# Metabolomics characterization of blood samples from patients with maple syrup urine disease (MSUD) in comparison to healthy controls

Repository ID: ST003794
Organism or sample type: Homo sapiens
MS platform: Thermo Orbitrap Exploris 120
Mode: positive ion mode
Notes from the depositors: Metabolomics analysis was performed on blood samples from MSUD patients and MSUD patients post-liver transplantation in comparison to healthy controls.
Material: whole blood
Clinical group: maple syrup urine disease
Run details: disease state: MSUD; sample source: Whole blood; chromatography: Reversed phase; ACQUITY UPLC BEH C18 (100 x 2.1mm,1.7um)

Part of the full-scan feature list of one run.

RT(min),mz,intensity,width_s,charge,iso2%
1.91,539.3120,1.8e5,6,-,-
1.91,286.1333,1.6e5,5,-,-
1.91,458.2234,1.5e5,4,-,-
1.91,518.2877,1.5e5,7,-,-
1.91,286.1354,1.4e5,4,-,-
1.91,342.2638,1.3e5,5,-,-
1.92,556.3148,4.7e5,8,2,-
1.92,159.1573,3.4e5,4,-,-
1.92,767.4350,2.2e5,3,-,-
1.92,540.3195,2.2e5,10,-,-
1.92,547.2913,2.1e5,12,-,-
1.92,581.3224,1.6e5,9,-,-
1.92,552.3018,1.5e5,4,-,-
1.92,807.5736,1.1e5,2,-,-
1.92,569.3226,5.1e5,8,1,-
1.92,235.1329,3.8e5,6,-,-
1.92,460.2525,2.7e5,6,-,-
1.92,135.0805,2.6e5,3,-,-
1.92,456.4049,2.0e5,2,-,-
1.92,453.1880,1.7e5,4,-,-
1.92,255.1955,1.6e5,7,-,-
1.92,506.2885,1.6e5,5,-,-
1.92,452.2491,1.1e5,3,-,-
1.93,397.2008,3.8e5,5,-,-
1.93,568.8167,3.7e5,6,-,-
1.93,560.3174,2.3e5,10,-,-
1.93,583.3372,1.9e5,4,-,-
1.93,235.5706,1.9e5,4,-,-
1.93,257.5801,1.5e5,1,-,-
1.93,288.1593,1.4e5,4,-,-
1.93,255.5823,1.2e6,4,2,-
1.93,851.3982,7.6e5,5,1,20
1.93,700.3484,4.8e5,3,1,-
1.93,276.0955,4.7e5,4,-,-
1.93,442.1711,2.4e5,1,-,-
1.93,547.3099,2.2e5,8,-,-
1.93,277.0956,2.0e5,2,-,-
1.93,201.1849,1.8e5,6,-,-
1.93,823.3803,1.7e5,4,-,-
1.93,178.9907,1.5e5,21,-,-
1.93,394.2589,1.4e5,9,-,-
1.93,101.1076,1.3e5,2,-,-
1.93,298.1438,1.2e5,4,-,-
1.93,99.0139,4.9e5,4,-,-
1.93,130.5218,4.8e5,11,-,-
1.93,295.1904,4.6e5,4,-,-
1.93,582.3304,4.1e5,4,2,-
1.93,295.1176,4.1e5,4,-,-
1.93,425.1489,3.5e5,5,1,-
1.93,330.2638,2.8e5,8,-,-
1.93,755.4197,2.7e5,4,2,-
1.93,483.2489,2.7e5,6,-,-
1.93,460.2868,2.6e5,5,-,-
1.93,722.3303,2.2e5,2,-,-
1.93,433.2561,2.0e5,3,-,-
1.93,262.0863,2.0e5,4,-,-
1.93,818.4244,1.9e5,3,1,-
1.93,237.1849,1.8e5,9,-,-
1.93,839.3539,1.7e5,4,-,-
1.93,115.0680,1.5e5,6,-,-
1.93,528.2705,1.4e5,4,-,-
1.93,532.2906,1.1e5,2,-,-
1.94,281.1384,9.3e5,6,-,-
1.94,404.2196,6.1e5,4,-,-
1.94,308.0911,5.8e5,11,-,-
1.94,562.3326,4.8e5,8,-,-
1.94,109.5219,3.5e5,17,-,-
1.94,571.2803,2.8e5,4,-,-
1.94,256.5824,2.6e5,4,-,-
1.94,489.3045,2.4e5,7,-,-
1.94,453.1878,1.8e5,2,-,-
1.94,183.9879,1.8e5,4,-,-
1.94,300.2533,1.8e5,8,-,-
1.94,378.2124,1.7e5,5,-,-
1.94,650.4398,1.7e5,9,-,-
1.94,539.8137,1.4e5,2,-,-
1.94,282.5997,1.3e5,2,-,-
1.94,310.2013,1.2e5,4,-,-
1.94,138.9953,1.2e5,1,-,-
1.94,264.5875,1.2e5,3,-,-
1.94,103.8034,1.1e5,4,-,-
1.94,459.2575,2.6e5,5,-,-
1.94,575.2766,2.5e5,5,-,-
1.94,560.8193,1.6e5,7,-,-
1.94,256.2271,1.4e5,4,-,-
1.94,528.3077,1.4e5,3,-,-
1.94,470.3113,1.3e5,4,-,-
1.94,516.1397,1.3e5,5,-,-
1.94,540.2487,1.2e5,4,-,-
1.95,277.2162,2.6e5,15,-,-
1.95,574.8672,2.3e5,4,2,-
1.95,119.0859,1.6e5,5,-,-
1.95,84.0809,1.6e5,13,-,-
1.95,398.2039,1.2e5,4,-,-
1.95,330.6753,1.2e5,9,-,-
1.95,179.1066,7.0e5,4,1,-
1.95,329.1497,1.5e5,8,-,-
1.95,416.3007,1.1e5,8,-,-
1.96,808.5691,8.8e5,14,-,-
1.96,561.3253,5.9e5,7,2,-
1.96,299.1488,1.7e5,5,-,-
1.96,155.9932,1.7e5,5,-,-
1.96,351.1932,1.5e5,12,-,-
1.96,374.2900,1.4e5,7,-,-
1.96,563.3346,1.2e5,5,-,-
1.96,461.2943,1.2e5,3,-,-
1.96,225.1849,1.2e5,4,-,-
1.96,458.2539,8.7e5,5,-,-
1.96,409.1751,4.4e5,5,1,-
1.96,368.4251,2.9e5,2,-,-
1.96,77.9988,2.2e5,18,-,-
1.96,480.1911,1.4e5,3,-,-
1.96,463.1644,1.3e5,4,-,-
1.97,488.3007,7.5e5,6,-,-
1.97,235.0690,6.2e5,5,-,-
1.97,515.1364,3.8e5,5,-,-
1.97,788.5441,3.6e5,18,1,-
1.97,119.0845,3.6e5,5,-,-
1.97,515.2752,2.6e5,5,-,-
1.97,351.2529,2.2e5,6,-,-
1.97,446.2537,1.9e5,7,-,-
1.97,832.5701,1.7e5,15,-,-
1.97,415.1937,1.7e5,3,-,-
1.97,749.4243,1.5e5,4,-,-
1.97,103.0505,1.5e5,17,-,-
1.97,282.1417,1.5e5,6,-,-
1.97,466.3293,1.4e5,15,-,-
1.97,500.3010,1.4e5,8,-,-
1.97,543.3276,1.2e5,2,-,-
1.97,546.3206,1.2e5,5,-,-
1.97,432.2490,9.7e5,5,1,-
1.97,500.2771,4.4e5,4,1,31
1.97,487.2802,2.4e5,6,-,-
1.97,344.1969,2.2e5,6,-,-
1.97,373.2948,2.0e5,4,-,-
1.97,445.2467,1.6e5,6,-,-
1.97,575.7789,1.6e5,5,-,-
1.97,328.2846,1.3e5,8,-,-
1.97,800.5440,1.2e5,4,-,-
1.97,255.2319,1.2e5,9,-,-
1.97,333.2046,1.1e5,8,-,-
1.97,358.2952,2.0e5,12,-,-
1.97,541.3277,1.7e5,6,2,-
1.97,183.0804,1.6e5,3,-,-
1.97,314.2690,1.4e5,10,-,-
1.97,819.5944,1.2e5,2,-,-
1.98,809.5726,3.8e5,13,-,-
1.98,413.2876,3.5e5,5,-,-
1.98,542.3235,3.0e5,3,-,-
1.98,191.1430,2.4e5,4,-,-
1.98,354.2639,2.2e5,6,-,-
1.98,421.1986,1.6e5,6,-,-
1.98,407.2195,1.4e5,8,-,-
1.98,370.2952,1.3e5,7,-,-
1.98,831.5563,1.2e5,10,-,-
1.98,386.2902,2.9e5,7,-,-
1.98,834.5857,2.0e5,12,1,-
1.98,406.2435,1.5e5,9,-,-
1.98,519.3278,1.4e5,4,-,-
1.98,408.3320,1.2e5,6,-,-
1.98,444.3319,1.1e5,8,-,-
1.98,630.4793,1.1e5,4,-,-
1.99,391.3057,1.4e5,4,-,-
1.99,227.2006,1.1e5,4,-,-
1.99,562.8348,3.3e5,6,-,-
1.99,404.2796,1.3e5,4,-,-
1.99,373.1775,1.2e5,5,-,-
2.00,313.1627,3.3e5,4,-,-
2.00,414.3213,2.6e5,8,-,-
2.00,518.3238,2.5e5,4,-,-
2.00,456.3324,1.7e5,5,-,-
2.00,385.3464,1.7e5,9,-,-
2.00,359.2204,1.6e5,9,-,-
2.00,400.3057,1.5e5,12,-,-
2.00,367.0739,1.4e5,3,-,-
2.00,508.2223,1.1e5,3,-,-
2.00,282.9104,4.9e5,14,-,-
2.00,381.2592,3.8e5,4,-,-
2.00,167.0703,3.6e5,4,-,-
2.00,326.1751,1.6e5,4,-,-
2.00,375.1931,1.3e5,5,-,-
2.00,428.3371,1.2e5,7,-,-
2.00,470.3476,1.2e5,8,-,-
2.01,468.3085,6.9e5,4,1,-
2.01,457.3312,2.1e5,4,-,-
2.01,269.2111,1.6e5,15,-,-
2.01,429.2609,1.5e5,4,-,-
2.01,546.4885,1.2e5,1,-,-
2.01,310.1620,2.5e5,13,2,-
2.01,193.1223,1.2e5,5,-,-
2.02,414.2404,7.4e5,4,1,-
2.02,384.2745,4.6e5,5,-,-
2.02,450.2173,3.4e5,3,-,-
2.02,386.2092,2.6e5,3,1,-
2.02,281.2475,2.5e5,4,-,-
2.02,380.2794,2.1e5,10,-,-
2.02,431.7479,2.1e5,5,-,-
2.02,391.2455,2.0e5,9,-,-
2.02,333.2424,1.8e5,7,-,-
2.02,356.2796,1.8e5,11,-,-
2.02,410.2901,1.6e5,8,-,-
2.02,394.2952,1.5e5,4,-,-
2.02,412.2146,1.4e5,4,-,-
2.02,474.2842,1.3e5,6,-,-
2.02,120.0257,1.2e5,7,-,-
2.02,241.8838,1.2e5,13,-,-
2.02,371.3582,1.1e5,8,-,-
2.02,526.2930,1.0e6,4,1,-
2.02,568.3400,6.1e5,4,1,-
2.02,299.2581,3.4e5,3,-,-
2.02,168.1383,3.4e5,4,-,-
2.02,301.2162,2.4e5,7,-,-
2.02,163.9906,1.5e5,7,-,-
2.02,548.2750,1.3e5,2,-,-
2.02,384.3109,1.3e5,7,-,-
2.02,325.2373,1.3e5,4,-,-
2.02,97.5145,4.4e5,17,-,-
2.02,195.9934,3.9e5,22,-,-
2.02,118.5279,3.4e5,19,-,-
2.02,207.0175,3.3e5,18,-,-
2.02,90.0085,2.9e5,4,-,-
2.02,120.0151,2.0e5,9,-,-
2.02,112.5197,1.9e5,4,-,-
2.02,382.2951,1.6e5,7,-,-
2.02,209.0129,1.5e5,4,-,-
2.02,290.6097,1.3e5,3,-,-
2.02,132.0769,1.2e5,10,-,-
2.02,405.1593,1.1e5,3,-,-
2.03,223.9884,8.6e5,20,-,-
2.03,159.9692,6.2e5,15,-,-
2.03,132.5313,4.1e5,22,-,-
2.03,183.9885,3.0e5,12,-,-
2.03,88.5091,2.7e5,9,-,-
2.03,418.7480,2.4e5,5,-,-
2.03,372.3108,2.2e5,8,-,-
2.03,138.9954,1.8e5,8,-,-
2.03,413.3093,1.8e5,4,-,-
2.03,287.8888,1.6e5,9,-,-
2.03,114.0167,1.4e5,5,-,-
2.03,352.2482,1.2e5,9,-,-
2.03,315.2318,1.2e5,6,-,-
2.03,172.9563,2.4e5,15,-,-
2.03,331.2267,1.9e5,5,-,-
2.03,344.2795,1.4e5,8,-,-
2.03,340.1908,1.1e5,4,-,-
2.04,99.0139,5.4e5,4,-,-
2.04,90.5070,4.3e5,6,-,-
2.04,382.2718,1.7e5,4,-,-
2.04,328.9154,1.7e5,4,-,-
2.04,244.2271,1.5e5,3,-,-
2.04,516.3064,1.5e5,5,-,-
2.04,155.9930,1.4e5,2,-,-
2.04,224.0117,1.4e5,9,-,-
2.04,472.3633,1.1e5,7,-,-
2.04,494.3243,1.1e6,4,1,-
2.04,131.5336,1.1e6,23,-,-
2.04,356.3159,8.4e5,5,1,-
2.04,412.3058,6.6e5,5,-,-
2.04,111.5221,6.5e5,6,-,-
2.04,209.1536,5.5e5,6,-,-
2.04,405.2038,4.6e5,4,-,-
2.04,205.0171,4.5e5,12,-,-
2.04,389.2298,3.9e5,5,1,-
2.04,180.9898,3.6e5,10,-,-
2.04,68.9935,1.9e5,11,-,-
2.04,132.0353,1.6e5,9,-,-
2.04,452.2775,1.5e5,4,-,-
2.04,385.2779,1.4e5,4,-,-
2.04,263.1278,1.2e5,4,-,-
2.04,408.2744,1.1e5,5,-,-
2.05,130.5334,7.6e5,17,-,-
2.05,278.6096,6.3e5,3,-,-
2.05,83.0605,3.0e5,2,-,-
2.05,152.9949,2.2e5,16,-,-
2.05,364.2847,2.1e5,4,-,-
2.05,444.2512,2.0e5,3,1,-
2.05,200.9724,1.8e5,19,-,-
2.05,422.7429,1.6e5,8,2,-
2.05,181.9883,1.5e5,11,-,-
2.05,556.2124,1.4e5,3,-,-
2.05,139.9633,1.2e5,8,-,-
2.05,109.0226,1.1e6,18,-,-
2.05,414.2275,5.4e5,4,-,-
2.05,299.6330,3.4e5,4,2,-
2.05,540.2491,2.8e5,3,-,-
2.05,297.2424,2.3e5,8,-,-
2.05,114.0664,1.2e5,35,-,-
2.05,227.1241,1.2e5,3,-,-
2.06,370.3316,1.4e6,4,1,-
2.06,830.5528,2.3e5,12,-,-
2.06,510.3916,2.1e5,11,-,-
2.06,814.5603,2.0e5,21,-,-
2.06,91.5047,1.4e5,8,-,-
2.06,703.5390,1.4e5,14,-,-
2.06,436.3057,1.3e5,6,-,-
2.06,419.2494,1.2e5,6,-,-
2.06,790.5599,8.2e5,20,1,-
2.06,139.9880,5.2e5,11,-,-
2.06,582.2962,3.6e5,4,1,-
2.06,435.1569,2.7e5,4,1,-
2.06,445.3313,2.0e5,7,-,-
2.06,170.0964,1.5e5,100,-,-
2.06,279.1113,1.5e5,4,-,-
2.06,430.2587,1.3e5,4,-,-
2.06,419.1831,1.1e5,4,-,-
2.06,442.2589,1.2e6,4,1,-
2.06,524.2750,5.9e5,4,1,-
2.06,279.2319,2.1e5,5,-,-
2.06,455.2542,1.2e5,4,-,-
2.06,467.3130,1.1e5,4,-,-
2.07,528.3087,7.1e5,4,1,-
2.07,566.3220,5.3e5,4,1,-
2.07,342.3002,2.9e5,6,1,-
2.07,558.2959,1.1e6,4,1,8
2.07,287.6331,9.2e5,3,2,-
2.07,235.1693,3.0e5,4,-,-
2.07,200.2009,2.0e5,4,-,-
2.07,570.3557,1.9e5,5,1,-
2.07,197.1536,1.2e5,5,-,-
2.08,104.1073,3.2e5,18,-,-
2.08,312.2298,2.9e5,4,-,-
2.08,140.9958,2.5e5,10,-,-
2.08,219.1955,2.3e5,4,-,-
2.08,398.3265,1.1e5,8,-,-
2.08,459.3468,2.0e5,6,-,-
2.08,188.9785,1.4e5,11,-,-
2.08,574.2594,1.3e5,4,-,-
2.09,267.1720,1.1e6,4,1,-
2.09,478.2929,9.0e5,4,1,-
2.09,382.3316,4.4e5,5,1,-
2.09,99.0138,3.0e5,1,-,-
2.09,365.1359,2.6e5,4,1,-
2.09,141.9834,2.3e5,11,-,-
2.09,813.5457,1.8e5,12,-,-
2.09,400.3421,1.6e5,8,-,-
2.09,470.3688,1.4e5,4,-,-
2.09,642.2470,1.4e5,4,-,-
2.09,792.5709,1.2e5,20,-,-
2.09,343.1540,1.2e5,3,-,-
2.09,647.5128,1.1e5,20,-,-
2.09,382.3163,2.5e5,4,-,-
2.09,226.0121,2.0e5,11,-,-
2.09,381.1098,1.6e5,3,-,-
2.09,163.0754,1.4e5,4,-,-
2.10,388.2118,2.4e5,4,-,-
2.10,828.5165,1.7e5,8,-,-
2.10,277.2373,1.4e5,4,-,-
2.10,500.2752,1.2e5,4,-,-
2.10,334.2952,2.7e5,4,-,-
2.10,426.3426,1.3e5,4,-,-
2.11,186.9810,9.3e5,11,-,-
2.11,396.3472,6.7e5,5,1,-
2.11,373.2349,1.7e5,6,-,-
2.11,338.2901,1.7e5,4,-,-
2.11,322.2952,1.5e5,4,-,-
2.11,289.2373,1.4e5,4,-,-
2.11,185.9889,1.3e5,11,-,-
2.11,294.2638,1.3e5,4,-,-
2.11,440.3371,1.1e5,9,-,-
2.11,366.3212,1.1e5,4,-,-
2.11,145.1223,1.1e5,4,-,-
2.11,87.0918,8.4e5,1,-,-
2.11,83.0605,8.2e5,1,-,-
2.11,128.1184,6.9e5,1,-,-
2.11,812.5421,3.5e5,14,-,-
2.11,111.0919,3.5e5,1,-,-
2.11,482.3238,2.5e5,5,1,-
2.11,169.1448,1.6e5,12,-,-
2.11,300.2897,1.4e5,6,-,-
2.11,389.2086,1.3e5,3,-,-
2.11,368.2794,1.1e5,4,-,-
2.11,437.2066,2.0e5,4,-,-
2.11,468.3320,1.2e5,4,-,-
2.11,856.5695,1.1e5,7,-,-
2.12,444.3086,1.2e6,4,1,-
2.12,396.3108,2.2e5,5,1,-
2.12,504.4050,1.2e5,5,-,-
2.12,383.2041,1.1e5,3,-,-
2.12,421.2326,4.0e5,4,1,-
2.12,406.2799,1.8e5,4,-,-
2.13,209.9460,1.5e5,12,-,-
2.13,481.3289,1.3e5,11,-,-
2.13,149.0233,1.2e5,4,-,-
2.14,282.2791,4.2e5,6,-,-
2.14,457.3039,1.3e5,3,-,-
2.14,345.3476,1.3e5,3,-,-
2.14,322.2717,1.1e5,6,-,-
2.14,546.3555,7.5e5,6,1,-
2.14,279.1591,2.6e5,4,-,-
2.14,179.1430,2.4e5,4,-,-
2.14,837.6050,2.0e5,20,-,-
2.15,143.9589,1.6e5,10,-,-
2.15,616.4635,1.8e5,4,1,-
2.16,836.6017,3.9e5,17,-,-
2.16,321.1665,3.8e5,4,1,-
2.16,572.4372,2.7e5,4,1,-
2.16,139.1231,1.5e5,45,-,-
2.16,484.3845,3.6e5,4,1,-
2.16,528.4110,2.8e5,4,1,-
2.17,440.3583,3.5e5,4,1,-
